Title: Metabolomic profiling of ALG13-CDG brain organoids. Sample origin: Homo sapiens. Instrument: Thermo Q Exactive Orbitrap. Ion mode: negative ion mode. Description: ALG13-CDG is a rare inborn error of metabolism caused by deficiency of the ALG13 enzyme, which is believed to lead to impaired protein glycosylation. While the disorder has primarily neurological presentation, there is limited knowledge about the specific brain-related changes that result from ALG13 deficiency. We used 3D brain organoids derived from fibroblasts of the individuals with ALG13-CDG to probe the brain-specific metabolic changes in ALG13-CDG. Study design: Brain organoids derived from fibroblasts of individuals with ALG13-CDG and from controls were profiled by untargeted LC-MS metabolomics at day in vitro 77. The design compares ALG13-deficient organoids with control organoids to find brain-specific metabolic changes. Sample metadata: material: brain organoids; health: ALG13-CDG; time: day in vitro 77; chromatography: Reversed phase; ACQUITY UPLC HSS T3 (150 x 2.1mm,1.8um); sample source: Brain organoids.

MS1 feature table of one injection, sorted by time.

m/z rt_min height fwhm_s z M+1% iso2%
382.296 30.82 4.1e6 11 1 23 -
322.274 30.82 6.8e5 11 - - -
376.322 30.82 6.4e5 20 - - -
380.280 30.82 6.2e5 14 1 25 -
87.045 30.84 1.7e7 2 - - -
698.295 30.84 1.9e6 12 1 34 -
638.275 30.84 5.8e5 13 1 32 -
115.921 30.85 1.8e7 4 - - -
409.343 30.86 9.5e5 34 1 26 -
227.202 30.88 8.8e6 10 1 16 -
87.045 30.90 1.8e7 14 - - -
130.944 30.90 1.0e7 8 - - -
346.286 30.90 8.2e5 38 - - -
318.243 30.92 8.5e6 10 1 22 -
353.269 30.92 1.0e6 19 1 21 -
442.365 30.92 5.9e5 10 1 21 -
448.318 30.99 4.0e6 11 1 23 4
388.296 30.99 2.6e6 11 1 26 -
455.349 30.99 8.9e5 13 1 25 -
397.307 31.03 1.7e6 9 1 25 -
87.045 31.04 1.8e7 10 - - -
130.944 31.04 1.2e7 8 1 1 -
339.301 31.04 2.6e6 8 1 23 -
323.153 31.04 1.1e6 34 - - -
346.286 31.04 8.7e5 22 - - -
454.365 31.07 7.5e5 11 1 23 -
443.349 31.07 6.8e5 62 1 29 -
378.337 31.08 8.6e6 10 1 25 3
355.296 31.08 4.1e6 12 1 22 -
394.344 31.08 8.2e5 7 - - -
415.354 31.09 1.3e6 12 1 22 -
383.174 31.10 4.6e6 46 1 11 -
424.343 31.10 1.3e6 12 1 32 -
481.401 31.10 1.1e6 12 1 34 -
414.314 31.11 1.6e6 14 - - -
530.371 31.11 6.8e5 14 1 25 -
75.009 31.14 1.4e6 3 - - -
773.679 31.16 7.4e5 12 1 52 -
254.249 31.17 3.6e6 10 1 16 -
759.664 31.17 1.7e6 11 1 46 15
